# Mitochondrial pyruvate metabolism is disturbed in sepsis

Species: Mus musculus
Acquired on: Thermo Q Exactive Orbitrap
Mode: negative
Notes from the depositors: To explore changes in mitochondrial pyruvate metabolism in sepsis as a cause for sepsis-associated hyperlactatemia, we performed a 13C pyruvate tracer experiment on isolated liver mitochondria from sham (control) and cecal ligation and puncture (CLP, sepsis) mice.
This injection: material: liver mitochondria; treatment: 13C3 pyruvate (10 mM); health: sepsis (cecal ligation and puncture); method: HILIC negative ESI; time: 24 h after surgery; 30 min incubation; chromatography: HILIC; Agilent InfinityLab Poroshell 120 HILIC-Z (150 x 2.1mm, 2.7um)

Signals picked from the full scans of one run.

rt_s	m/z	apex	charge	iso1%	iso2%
1479	292.154	9.2e5	-	-	-
1479	330.190	6.8e5	-	-	-
1481	566.453	2.3e6	-	-	-
1481	240.123	3.6e6	-	-	-
1481	338.268	5.8e5	-	-	-
1482	328.174	9.6e5	-	-	-
1482	167.071	6.4e5	-	-	-
1483	227.128	1.1e7	1	12	-
1483	310.164	3.2e6	-	-	-
1483	511.338	2.9e6	1	30	-
1483	289.164	9.7e5	-	-	-
1483	166.123	5.8e5	-	-	-
1483	191.107	5.1e5	-	-	-
1483	143.127	4.8e5	-	-	-
1484	197.118	1.8e6	-	-	-
1484	320.161	1.1e6	-	-	-
1485	344.205	5.0e6	1	19	-
1485	184.134	3.0e6	-	-	-
1485	241.127	4.8e5	-	-	-
1485	242.175	6.5e6	-	-	-
1486	266.139	1.9e6	-	-	-
1486	283.238	1.2e6	-	-	-
1487	370.185	1.4e6	-	-	-
1487	225.160	6.2e5	-	-	-
1487	343.258	3.6e6	1	21	-
1487	327.227	1.4e6	-	-	-
1487	340.138	8.2e5	-	-	-
1487	306.180	7.3e5	-	-	-
1487	285.253	6.6e5	-	-	-
1487	345.273	5.7e5	-	-	-
1488	302.195	2.0e6	1	20	-
1488	243.178	1.0e6	-	-	-
1489	213.149	8.7e5	-	-	-
1489	340.174	6.2e5	-	-	-
1489	267.207	7.0e5	-	-	-
1490	315.227	7.3e5	-	-	-
1490	138.092	7.1e5	-	-	-
1491	324.143	8.5e5	-	-	-
1492	243.170	3.8e6	1	16	-
1492	313.183	6.5e5	-	-	-
1492	255.207	5.9e5	-	-	-
1493	209.118	6.5e5	-	-	-
1494	340.302	8.9e5	-	-	-
1494	411.121	5.5e5	-	-	-
1494	73.029	5.7e6	-	-	-
1494	312.180	3.9e6	-	-	-
1494	238.108	3.2e6	-	-	-
1495	556.360	5.6e5	-	-	-
1496	296.149	1.5e6	-	-	-
1496	186.077	8.5e5	-	-	-
1496	220.097	6.2e5	-	-	-
1497	329.206	1.0e6	-	-	-
1497	341.206	6.5e5	-	-	-
1498	228.159	1.3e7	1	13	-
1498	339.299	4.0e6	-	-	-
1498	375.276	9.8e5	-	-	-
1498	306.133	5.2e5	-	-	-
1499	510.362	5.9e5	-	-	-
1500	347.231	1.5e6	-	-	-
1501	143.107	5.8e6	1	9	-
1501	268.154	4.4e6	1	17	-
1501	253.167	6.0e5	-	-	-
1501	225.149	5.2e5	-	-	-
1501	318.182	7.8e5	-	-	-
1501	153.092	6.6e5	-	-	-
1501	277.191	4.9e5	-	-	-
1502	509.359	1.9e6	-	-	-
1502	254.175	4.5e6	1	14	-
1502	321.180	6.6e5	-	-	-
1502	282.198	5.4e5	-	-	-
1505	257.158	3.0e6	-	-	-
1507	354.190	2.6e6	1	19	-
1507	352.156	7.2e5	-	-	-
1507	255.170	4.9e5	-	-	-
1508	252.196	1.5e6	-	-	-
1509	303.227	1.1e6	-	-	-
1509	413.264	5.9e5	-	-	-
1509	522.354	4.8e5	-	-	-
1509	94.980	6.3e5	-	-	-
1510	128.072	7.3e5	-	-	-
1510	367.294	7.6e5	-	-	-
1513	357.237	1.8e6	1	21	-
1513	222.113	1.3e6	-	-	-
1513	295.201	4.4e6	1	19	-
1514	348.192	7.1e5	-	-	-
1514	239.176	5.7e5	-	-	-
1515	284.185	2.6e6	-	-	-
1515	209.105	1.4e6	-	-	-
1515	351.263	5.7e5	-	-	-
1516	241.191	9.8e5	-	-	-
1516	296.185	9.1e6	1	18	-
1516	284.149	2.3e6	1	16	-
1516	297.217	2.0e6	-	-	-
1516	372.201	5.7e5	-	-	-
1517	280.154	9.5e5	-	-	-
1517	625.443	8.0e5	1	41	-
1518	207.150	8.7e5	-	-	-
1520	539.369	1.2e6	-	-	-
1520	312.126	1.2e6	-	-	-
1520	301.211	9.6e5	-	-	-
1520	236.201	6.4e5	-	-	-
1523	303.191	2.5e6	-	-	-
1523	171.150	1.8e6	-	-	-
1523	355.258	1.4e6	-	-	-
1523	154.124	1.0e6	-	-	-
1524	553.385	1.3e6	1	30	-
1524	467.312	1.1e6	1	29	-
1524	498.354	7.7e5	1	31	-
1524	484.338	5.6e5	-	-	-
1524	481.327	1.0e6	1	31	-
1524	264.243	5.4e5	-	-	-
1524	258.189	4.8e5	-	-	-
1525	413.300	9.8e5	-	-	-
1525	253.143	2.1e6	1	16	-
1525	272.149	6.6e5	-	-	-
1525	580.469	5.8e5	-	-	-
1526	425.336	6.7e6	1	27	3
1526	257.186	3.4e6	-	-	-
1526	233.117	2.1e6	-	-	-
1526	184.170	1.5e6	-	-	-
1526	317.206	1.5e6	1	19	-
1526	325.211	1.1e6	-	-	-
1526	242.166	4.8e5	-	-	-
1527	343.258	5.0e6	-	-	-
1527	209.154	6.4e5	-	-	-
1527	355.294	5.1e5	-	-	-
1527	343.229	1.6e6	-	-	-
1527	523.374	1.1e6	1	32	-
1528	525.390	1.8e6	1	37	-
1528	342.190	8.6e5	-	-	-
1529	344.261	9.7e5	-	-	-
1530	213.149	7.6e5	-	-	-
1531	198.149	2.7e6	1	15	-
1531	350.231	8.1e5	-	-	-
1531	260.164	5.9e5	-	-	-
1531	284.222	1.1e7	-	-	-
1531	344.242	1.0e7	-	-	-
1531	142.123	5.6e6	-	-	-
1531	98.061	3.8e6	-	-	-
1531	283.238	2.1e6	-	-	-
1534	345.245	2.1e6	-	-	-
1534	285.225	1.7e6	-	-	-
1534	397.305	1.1e6	1	27	-
1535	337.284	2.2e6	-	-	-
1535	320.198	9.1e5	-	-	-
1536	343.302	1.6e6	-	-	-
1536	511.375	1.2e6	1	32	-
1537	342.299	7.1e6	-	-	-
1538	339.226	1.7e6	-	-	-
1539	282.170	2.7e6	-	-	-
1539	226.180	1.5e6	-	-	-
1540	252.159	2.0e6	-	-	-
1542	328.284	4.3e6	1	21	-
1542	227.128	1.8e6	1	13	-
1542	201.149	1.2e6	-	-	-
1544	337.211	9.0e5	-	-	-
1544	363.226	6.8e5	-	-	-
1544	338.195	8.4e5	-	-	-
1545	196.170	6.0e5	-	-	-
1547	357.310	6.4e5	-	-	-
1547	242.175	1.4e7	1	14	2
1547	196.134	2.4e6	-	-	-
1547	214.144	2.3e6	-	-	-
1547	286.201	1.8e6	-	-	-
1547	183.139	1.5e6	-	-	-
1547	308.185	1.4e6	1	20	-
1547	193.123	5.5e5	-	-	-
1548	327.227	1.9e6	-	-	-
1548	243.159	1.1e6	-	-	-
1548	318.227	8.7e5	-	-	-
1548	415.316	6.0e5	-	-	-
1550	359.253	1.3e6	1	21	-
1550	298.273	1.2e6	-	-	-
1550	100.077	9.9e5	-	-	-
1550	262.144	5.9e5	-	-	-
1550	220.133	5.3e5	-	-	-
1551	310.201	7.7e6	-	-	-
1551	267.207	7.4e5	-	-	-
1552	311.204	1.4e6	-	-	-
1552	324.180	6.4e5	-	-	-
1553	264.196	2.3e6	1	21	-
1553	241.056	9.4e5	-	-	-
1553	223.133	8.5e5	-	-	-
1553	239.128	5.7e5	-	-	-
1553	240.062	5.4e5	-	-	-
1554	329.242	1.9e6	-	-	-
1554	173.909	5.6e5	-	-	-
1554	240.058	1.3e6	-	-	-
1554	192.139	8.1e5	-	-	-
1554	445.185	6.2e5	-	-	-
1555	239.059	8.6e6	-	-	-
1555	102.056	2.1e6	-	-	-
1555	186.149	1.7e6	-	-	-
1557	174.908	5.6e5	-	-	-
1558	223.028	3.0e6	-	-	-
1558	176.909	8.8e5	-	-	-
1558	115.921	7.8e5	-	-	-
1558	170.910	5.2e5	-	-	-
1558	292.190	1.7e6	-	-	-
1558	411.321	7.6e5	-	-	-
